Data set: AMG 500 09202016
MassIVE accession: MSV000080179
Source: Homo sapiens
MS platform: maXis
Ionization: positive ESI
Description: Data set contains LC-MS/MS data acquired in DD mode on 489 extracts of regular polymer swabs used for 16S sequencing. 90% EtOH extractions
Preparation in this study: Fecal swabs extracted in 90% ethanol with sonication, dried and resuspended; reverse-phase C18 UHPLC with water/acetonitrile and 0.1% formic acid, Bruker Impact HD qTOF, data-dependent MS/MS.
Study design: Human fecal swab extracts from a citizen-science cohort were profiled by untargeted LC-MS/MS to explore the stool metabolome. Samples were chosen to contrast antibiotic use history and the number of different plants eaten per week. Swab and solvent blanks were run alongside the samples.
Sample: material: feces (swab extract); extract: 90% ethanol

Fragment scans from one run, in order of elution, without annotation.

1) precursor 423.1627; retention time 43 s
99.054 = 0.02
123.086 = 0.02
128.100 = 0.02
130.068 = 0.02
130.082 = 0.02
157.094 = 0.02
165.051 = 0.02
196.077 = 0.02
204.967 = 0.02
228.209 = 0.02
283.021 = 0.02
316.166 = 0.02
336.087 = 0.03
357.211 = 0.02
377.181 = 0.02
405.176 = 0.02
421.165 = 0.12
423.162 = 1.00

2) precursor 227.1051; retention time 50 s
107.049 = 0.08
117.058 = 0.08
126.042 = 0.09
138.054 = 0.07
139.059 = 0.09
145.956 = 0.07
161.068 = 0.19
161.969 = 0.08
163.028 = 0.14
163.944 = 0.07
177.046 = 0.07
181.035 = 0.10
183.020 = 0.08
207.057 = 0.16
208.058 = 0.14
215.933 = 0.09
216.179 = 0.09
227.105 = 1.00

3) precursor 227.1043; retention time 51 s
84.084 = 0.06
116.971 = 0.05
116.984 = 0.05
118.943 = 0.07
148.058 = 0.06
155.113 = 0.06
158.027 = 0.06
161.068 = 0.07
161.962 = 0.06
163.028 = 0.30
177.977 = 0.05
179.982 = 0.10
181.039 = 0.14
183.078 = 0.12
205.091 = 0.07
207.053 = 0.06
223.097 = 0.06
227.104 = 1.00

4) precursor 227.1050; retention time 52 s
114.971 = 0.05
116.075 = 0.06
126.044 = 0.10
127.974 = 0.05
139.053 = 0.05
149.090 = 0.05
152.052 = 0.06
161.065 = 0.08
163.031 = 0.10
175.990 = 0.05
181.953 = 0.10
186.950 = 0.05
199.078 = 0.05
201.906 = 0.05
205.094 = 0.13
207.053 = 0.24
208.060 = 0.07
227.105 = 1.00

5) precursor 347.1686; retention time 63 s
90.063 = 0.03
133.086 = 0.04
149.064 = 0.03
183.113 = 0.04
184.057 = 0.03
187.146 = 0.04
195.017 = 0.03
206.075 = 0.04
213.125 = 0.03
224.097 = 0.03
225.084 = 0.04
240.099 = 0.03
287.113 = 0.03
299.176 = 0.03
319.139 = 0.07
345.117 = 0.03
345.147 = 0.03
347.168 = 1.00

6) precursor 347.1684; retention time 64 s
82.080 = 0.03
102.068 = 0.05
107.050 = 0.03
115.055 = 0.03
144.072 = 0.04
158.098 = 0.03
180.082 = 0.05
187.112 = 0.04
187.146 = 0.07
237.010 = 0.05
258.122 = 0.04
261.139 = 0.03
300.045 = 0.04
319.128 = 0.03
338.063 = 0.03
345.154 = 0.06
345.217 = 0.04
347.169 = 1.00

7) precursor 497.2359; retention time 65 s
123.102 = 0.02
133.973 = 0.02
194.024 = 0.02
215.089 = 0.02
253.100 = 0.02
255.116 = 0.02
285.152 = 0.02
333.071 = 0.02
372.200 = 0.02
378.214 = 0.02
409.163 = 0.02
437.234 = 0.09
452.547 = 0.03
453.191 = 0.02
479.251 = 0.02
495.167 = 0.03
495.241 = 0.31
497.235 = 1.00

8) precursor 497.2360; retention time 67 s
110.068 = 0.02
133.103 = 0.02
136.087 = 0.01
182.050 = 0.02
191.069 = 0.02
192.039 = 0.02
195.124 = 0.02
249.944 = 0.02
259.117 = 0.02
317.204 = 0.01
327.076 = 0.02
336.863 = 0.01
382.264 = 0.01
437.238 = 0.05
438.249 = 0.03
453.193 = 0.03
495.241 = 0.26
497.235 = 1.00

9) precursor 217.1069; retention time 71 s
100.968 = 1.00
125.987 = 0.52
128.998 = 0.63
142.120 = 0.65
149.014 = 0.46
151.938 = 0.54
155.072 = 0.67
165.997 = 0.28
171.071 = 0.31
173.080 = 0.94
174.085 = 0.56
184.961 = 0.57
185.010 = 0.91
189.064 = 0.54
193.018 = 0.72
198.181 = 0.72
211.026 = 0.28
214.077 = 0.65

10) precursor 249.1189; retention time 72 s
92.984 = 0.08
95.050 = 0.10
98.984 = 0.08
124.080 = 0.07
126.049 = 0.10
139.048 = 0.09
148.106 = 0.09
161.061 = 0.11
163.028 = 0.08
178.996 = 0.10
179.025 = 0.10
181.036 = 0.22
183.077 = 0.09
189.125 = 0.08
207.058 = 0.13
227.110 = 0.10
243.052 = 0.09
249.118 = 1.00

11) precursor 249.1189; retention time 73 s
81.073 = 0.04
117.036 = 0.06
126.044 = 0.05
139.053 = 0.05
148.057 = 0.05
148.091 = 0.04
161.066 = 0.06
163.030 = 0.12
174.071 = 0.06
181.038 = 0.05
201.932 = 0.04
205.106 = 0.05
207.056 = 0.11
220.100 = 0.05
224.085 = 0.05
227.106 = 0.06
233.069 = 0.11
249.119 = 1.00

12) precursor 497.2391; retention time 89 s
437.237 = 0.15
495.243 = 0.88
497.238 = 1.00

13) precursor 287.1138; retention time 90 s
116.970 = 0.11
121.099 = 0.11
124.043 = 0.11
129.102 = 0.11
130.072 = 0.12
133.098 = 0.13
137.098 = 0.18
138.059 = 0.13
170.035 = 0.11
172.088 = 0.18
198.107 = 0.12
215.086 = 0.14
215.140 = 0.16
216.116 = 0.29
244.091 = 0.12
256.107 = 0.14
285.277 = 0.29
287.112 = 1.00

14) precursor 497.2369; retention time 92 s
185.130 = 0.03
239.119 = 0.04
339.231 = 0.04
406.065 = 0.04
437.240 = 0.16
438.246 = 0.04
439.241 = 0.03
495.243 = 0.78
497.238 = 1.00

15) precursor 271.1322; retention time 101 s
97.100 = 0.12
102.091 = 0.10
121.100 = 0.09
153.042 = 0.14
157.096 = 0.11
174.094 = 0.13
176.979 = 0.13
183.156 = 0.12
207.049 = 0.13
222.105 = 0.10
224.139 = 0.10
232.063 = 0.13
232.845 = 0.14
239.170 = 0.14
244.097 = 0.15
246.899 = 0.24
251.083 = 0.11
271.131 = 1.00

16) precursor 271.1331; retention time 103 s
86.097 = 0.07
104.028 = 0.09
114.068 = 0.10
156.140 = 0.09
159.029 = 0.06
163.028 = 0.14
181.039 = 0.15
183.075 = 0.08
189.046 = 0.07
204.972 = 0.07
207.057 = 0.31
233.067 = 0.07
251.084 = 0.11
252.127 = 0.05
256.045 = 0.06
259.088 = 0.08
269.041 = 0.09
271.134 = 1.00

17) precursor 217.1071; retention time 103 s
86.099 = 0.16
130.071 = 0.13
130.980 = 0.10
175.063 = 0.09
199.120 = 0.15
203.031 = 0.18
211.062 = 0.10
212.199 = 0.08
217.105 = 1.00

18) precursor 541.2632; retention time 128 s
481.263 = 0.08
482.263 = 0.03
539.266 = 0.62
541.263 = 1.00

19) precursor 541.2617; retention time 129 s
481.263 = 0.05
539.267 = 0.55
541.262 = 1.00

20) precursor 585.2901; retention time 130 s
303.341 = 0.02
525.289 = 0.09
567.309 = 0.03
583.294 = 0.50
585.286 = 1.00

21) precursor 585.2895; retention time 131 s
353.172 = 0.02
362.154 = 0.02
399.229 = 0.02
525.285 = 0.05
567.288 = 0.02
583.293 = 0.42
585.290 = 1.00

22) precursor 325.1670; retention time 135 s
126.091 = 0.09
134.095 = 0.06
136.075 = 0.68
137.085 = 0.06
147.041 = 0.07
160.048 = 0.11
164.071 = 1.00
165.075 = 0.13
176.983 = 0.11
182.080 = 0.71
195.139 = 0.07
224.107 = 0.05
235.091 = 0.07
248.041 = 0.06
263.162 = 0.44
264.167 = 0.13
307.150 = 0.17
325.163 = 0.42

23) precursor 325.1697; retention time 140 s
89.060 = 0.13
116.964 = 0.06
126.091 = 0.09
133.089 = 0.05
136.076 = 0.51
138.036 = 0.08
147.037 = 0.11
164.071 = 1.00
165.073 = 0.14
179.002 = 0.16
182.081 = 0.74
183.063 = 0.09
204.071 = 0.12
205.017 = 0.09
249.041 = 0.08
263.160 = 0.18
307.149 = 0.05
323.143 = 0.08

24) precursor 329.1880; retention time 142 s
89.058 = 1.00
90.061 = 0.07
131.068 = 0.07
133.086 = 0.48
144.078 = 0.41
166.089 = 0.18
175.098 = 0.04
177.112 = 0.27
188.107 = 0.09
221.138 = 0.16
283.177 = 0.07

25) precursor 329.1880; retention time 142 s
86.097 = 0.05
87.043 = 0.04
89.060 = 1.00
90.067 = 0.04
107.069 = 0.04
133.086 = 0.57
134.089 = 0.11
144.077 = 0.33
166.090 = 0.24
169.131 = 0.05
177.112 = 0.23
178.116 = 0.12
188.101 = 0.04
221.139 = 0.13
283.177 = 0.08
329.187 = 0.04

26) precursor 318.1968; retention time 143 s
80.055 = 0.10
89.059 = 1.00
102.068 = 0.23
124.082 = 0.15
133.086 = 0.55
134.089 = 0.07
155.101 = 0.06
177.113 = 0.10
283.174 = 0.05

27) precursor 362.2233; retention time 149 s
80.055 = 0.30
87.043 = 0.04
89.060 = 1.00
102.067 = 0.16
105.071 = 0.05
120.081 = 0.04
124.082 = 0.16
133.086 = 0.81
134.088 = 0.04
146.093 = 0.09
149.061 = 0.05
155.102 = 0.04
177.112 = 0.12
185.014 = 0.04
198.077 = 0.04
221.139 = 0.06

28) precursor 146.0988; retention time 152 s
91.078 = 0.13
117.087 = 0.09
118.096 = 0.67
146.099 = 1.00

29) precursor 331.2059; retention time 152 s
93.095 = 0.05
103.080 = 0.05
105.096 = 0.05
123.077 = 0.23
143.157 = 0.06
146.132 = 0.05
149.099 = 1.00
150.104 = 0.13
161.101 = 0.31
165.100 = 0.11
177.113 = 0.05
221.193 = 0.06
231.232 = 0.08
235.205 = 0.06
279.138 = 0.06
295.180 = 0.17
313.195 = 0.14
331.209 = 0.13

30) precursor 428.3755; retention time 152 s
80.076 = 0.27
87.066 = 0.06
89.083 = 1.00
90.087 = 0.05
102.094 = 0.19
117.124 = 0.06
124.114 = 0.14
131.106 = 0.06
133.122 = 0.73
146.132 = 0.08
155.141 = 0.10
166.129 = 0.05
175.143 = 0.05
177.159 = 0.43
199.179 = 0.06
221.201 = 0.06
425.834 = 0.06

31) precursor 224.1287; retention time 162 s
113.055 = 0.15
123.113 = 0.11
136.076 = 0.12
149.082 = 0.11
152.106 = 0.13
194.076 = 0.10
195.085 = 0.18
198.988 = 0.10
219.872 = 0.13
224.131 = 1.00

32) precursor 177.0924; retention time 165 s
95.049 = 0.04
105.068 = 0.07
107.051 = 0.06
117.070 = 0.03
127.967 = 0.04
131.051 = 0.05
133.062 = 0.34
144.055 = 0.06
149.092 = 0.08
159.085 = 0.04
160.062 = 0.11
161.050 = 0.04
177.092 = 1.00

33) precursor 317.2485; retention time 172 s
79.057 = 0.12
81.033 = 0.27
95.049 = 0.19
95.085 = 0.19
105.044 = 0.17
115.053 = 0.15
121.066 = 0.20
128.063 = 0.12
150.066 = 0.21
156.126 = 0.15
183.112 = 0.14
193.123 = 0.31
203.139 = 0.16
233.156 = 0.25
271.249 = 0.12
285.176 = 0.12
312.133 = 0.12
317.248 = 1.00

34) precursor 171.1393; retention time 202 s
109.105 = 0.09
123.943 = 0.05
171.141 = 1.00

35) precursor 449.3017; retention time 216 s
145.103 = 0.06
147.117 = 0.14
217.159 = 0.04
229.162 = 0.04
307.242 = 0.06
325.254 = 0.20
326.259 = 0.12
353.246 = 0.14
371.259 = 1.00
372.264 = 0.18
389.270 = 0.22
390.273 = 0.06

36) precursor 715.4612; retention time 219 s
145.100 = 0.06
147.116 = 0.09
161.134 = 0.05
173.130 = 0.05
175.113 = 0.06
181.122 = 0.05
185.131 = 0.06
211.151 = 0.07
225.162 = 0.05
325.252 = 0.07
335.238 = 0.16
353.247 = 0.32
354.253 = 0.10
371.258 = 0.42
372.263 = 0.15
389.269 = 1.00
390.273 = 0.24
407.279 = 0.06

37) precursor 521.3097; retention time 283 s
98.981 = 0.02
121.064 = 0.03
133.087 = 0.03
155.011 = 0.05
156.037 = 0.04
171.137 = 0.06
184.072 = 0.03
214.082 = 0.07
244.087 = 0.03
267.201 = 0.03
275.123 = 0.02
325.275 = 0.06
459.288 = 0.02
463.302 = 0.04
518.377 = 0.31
519.285 = 0.06
519.380 = 0.12
521.311 = 1.00

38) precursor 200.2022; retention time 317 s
109.101 = 0.12
200.201 = 1.00

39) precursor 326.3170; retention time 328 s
81.074 = 0.05
95.088 = 0.15
98.109 = 0.04
107.093 = 0.04
109.104 = 0.14
111.123 = 0.07
121.107 = 0.05
123.122 = 0.09
133.108 = 0.04
137.136 = 0.04
149.136 = 0.03
207.218 = 0.04
247.247 = 0.04
265.263 = 0.13
272.785 = 0.04
308.299 = 0.20
309.293 = 0.21
326.316 = 1.00

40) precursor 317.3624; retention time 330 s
79.067 = 0.07
81.084 = 0.67
83.100 = 0.40
85.115 = 0.05
95.102 = 1.00
96.105 = 0.09
97.118 = 0.37
98.121 = 0.06
109.121 = 0.57
110.123 = 0.05
111.137 = 0.25
123.138 = 0.40
125.154 = 0.14
137.157 = 0.25
151.176 = 0.05
255.276 = 0.09
263.322 = 0.17
281.334 = 0.15

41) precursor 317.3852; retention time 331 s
79.073 = 0.06
81.090 = 0.60
82.094 = 0.07
83.106 = 0.29
85.122 = 0.09
95.109 = 1.00
96.115 = 0.07
97.125 = 0.35
109.129 = 0.57
111.145 = 0.29
123.147 = 0.23
125.164 = 0.15
137.166 = 0.09
151.184 = 0.09
165.204 = 0.06
255.297 = 0.22

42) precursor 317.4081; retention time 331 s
81.096 = 0.62
83.112 = 0.33
95.116 = 1.00
96.120 = 0.08
97.132 = 0.30
109.136 = 0.44
111.152 = 0.20
123.157 = 0.16
137.176 = 0.08
151.196 = 0.06
255.314 = 0.43
256.317 = 0.05

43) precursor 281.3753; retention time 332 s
79.079 = 0.07
81.095 = 1.00
82.096 = 0.07
83.113 = 0.45
85.092 = 0.11
86.120 = 0.07
93.098 = 0.11
95.116 = 0.55
96.124 = 0.12
97.132 = 0.72
109.136 = 0.80
111.153 = 0.31
119.124 = 0.09
121.141 = 0.12
123.157 = 0.28
137.175 = 0.24
151.196 = 0.19
188.146 = 0.07

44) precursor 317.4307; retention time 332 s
79.086 = 0.06
81.101 = 0.56
82.105 = 0.09
83.118 = 0.30
95.123 = 1.00
109.144 = 0.53
123.165 = 0.21

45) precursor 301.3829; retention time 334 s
79.087 = 0.11
81.068 = 0.53
81.104 = 0.31
82.070 = 0.08
83.117 = 0.11
85.104 = 0.06
91.090 = 0.10
93.106 = 0.08
95.090 = 1.00
95.127 = 0.23
105.089 = 0.07
107.096 = 0.34
107.131 = 0.07
109.147 = 0.28
121.153 = 0.14
135.175 = 0.11
165.202 = 0.17
206.250 = 0.08

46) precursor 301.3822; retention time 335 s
79.089 = 0.27
81.067 = 0.68
81.104 = 0.23
83.120 = 0.12
91.093 = 0.08
93.109 = 0.15
95.089 = 1.00
95.126 = 0.27
96.094 = 0.12
105.112 = 0.12
107.095 = 0.33
107.130 = 0.13
121.116 = 0.13
121.153 = 0.06
135.173 = 0.07
147.179 = 0.09
165.200 = 0.07
205.248 = 0.15

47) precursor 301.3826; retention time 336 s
79.087 = 0.26
81.068 = 0.74
81.104 = 0.34
83.120 = 0.14
91.092 = 0.16
93.110 = 0.18
95.090 = 1.00
95.125 = 0.17
96.093 = 0.16
107.094 = 0.43
107.130 = 0.13
109.148 = 0.23
119.136 = 0.15
121.117 = 0.13
121.157 = 0.21
135.134 = 0.13
157.169 = 0.14
205.243 = 0.11

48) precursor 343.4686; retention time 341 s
77.071 = 0.06
79.087 = 0.11
81.104 = 0.55
87.081 = 0.16
93.110 = 0.30
95.127 = 1.00
101.105 = 0.11
107.131 = 0.15
109.149 = 0.52
110.150 = 0.07
121.153 = 0.70
126.098 = 0.07
127.146 = 0.05
135.173 = 0.35
136.181 = 0.06
145.158 = 0.05
149.198 = 0.38
287.006 = 0.06

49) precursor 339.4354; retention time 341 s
79.089 = 0.14
81.104 = 1.00
82.109 = 0.09
83.118 = 0.16
93.109 = 0.23
95.126 = 0.94
107.130 = 0.27
109.146 = 0.43
111.133 = 0.10
113.109 = 0.09
121.153 = 0.24
135.171 = 0.25
136.181 = 0.13
139.170 = 0.08
146.123 = 0.10
149.197 = 0.10
163.214 = 0.11
337.400 = 0.09

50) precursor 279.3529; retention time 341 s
79.089 = 0.22
81.067 = 0.26
81.104 = 0.79
82.073 = 0.14
87.081 = 0.11
93.110 = 0.11
95.090 = 0.12
95.125 = 1.00
96.135 = 0.20
109.147 = 0.63
121.154 = 0.36
127.129 = 0.11
137.152 = 0.16
147.129 = 0.18
151.177 = 0.12
178.201 = 0.11
187.229 = 0.15
209.242 = 0.24

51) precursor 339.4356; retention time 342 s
76.108 = 0.08
79.087 = 0.36
81.103 = 0.76
82.106 = 0.08
91.092 = 0.07
93.110 = 0.43
95.125 = 1.00
97.124 = 0.10
107.132 = 0.12
109.149 = 0.70
111.127 = 0.16
119.127 = 0.09
121.153 = 0.22
122.164 = 0.14
135.174 = 0.20
151.179 = 0.10
282.259 = 0.08
310.778 = 0.10

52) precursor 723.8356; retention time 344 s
81.103 = 0.06
87.081 = 0.09
89.098 = 1.00
90.102 = 0.08
95.127 = 0.14
118.143 = 0.05
121.152 = 0.13
133.144 = 0.79
135.172 = 0.06
147.181 = 0.04
175.170 = 0.05
177.188 = 0.39
178.195 = 0.06
265.281 = 0.06
719.795 = 0.19
720.802 = 0.23
721.815 = 0.10
723.832 = 0.09

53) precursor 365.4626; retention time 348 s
79.088 = 0.42
81.105 = 0.99
91.094 = 0.11
93.110 = 0.25
95.126 = 1.00
96.130 = 0.07
105.090 = 0.08
105.115 = 0.17
107.131 = 0.46
109.148 = 0.62
119.137 = 0.23
121.154 = 0.58
133.159 = 0.12
135.175 = 0.37
147.181 = 0.12
161.204 = 0.14
175.226 = 0.07
363.446 = 0.11

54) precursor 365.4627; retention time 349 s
79.088 = 0.26
81.070 = 0.12
81.105 = 1.00
85.100 = 0.09
91.093 = 0.18
93.110 = 0.36
95.126 = 0.62
97.103 = 0.07
107.131 = 0.38
109.148 = 0.12
121.153 = 0.51
122.156 = 0.09
133.159 = 0.20
135.176 = 0.53
147.182 = 0.08
148.182 = 0.08
149.196 = 0.24
175.223 = 0.08

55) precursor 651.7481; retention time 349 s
133.144 = 0.04
171.212 = 0.90
172.216 = 0.09
199.256 = 1.00
635.749 = 0.05

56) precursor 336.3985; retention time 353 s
150.156 = 0.14
152.172 = 0.04
194.166 = 0.07
195.174 = 0.13
224.225 = 0.84
225.229 = 0.09
336.398 = 1.00

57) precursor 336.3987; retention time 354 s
95.090 = 0.04
150.156 = 0.09
152.172 = 0.07
194.166 = 0.06
195.175 = 0.09
224.225 = 0.75
225.229 = 0.05
336.398 = 1.00

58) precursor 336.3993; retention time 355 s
81.067 = 0.05
95.090 = 0.38
109.147 = 0.04
150.155 = 0.12
151.165 = 0.04
152.172 = 0.06
194.163 = 0.08
195.175 = 0.18
224.225 = 1.00
225.227 = 0.07
336.398 = 0.94

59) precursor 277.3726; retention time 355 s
79.086 = 0.04
81.105 = 0.10
91.093 = 0.09
93.111 = 0.07
95.090 = 1.00
96.094 = 0.05
105.114 = 0.05
109.114 = 0.04
119.136 = 0.08
123.133 = 0.06

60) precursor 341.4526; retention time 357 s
79.088 = 0.08
81.104 = 0.62
93.113 = 0.04
95.088 = 0.05
95.126 = 1.00
97.096 = 0.04
101.105 = 0.11
103.118 = 0.05
109.148 = 0.79
110.151 = 0.05
121.155 = 0.05
131.108 = 0.04
199.206 = 0.05
283.295 = 0.07
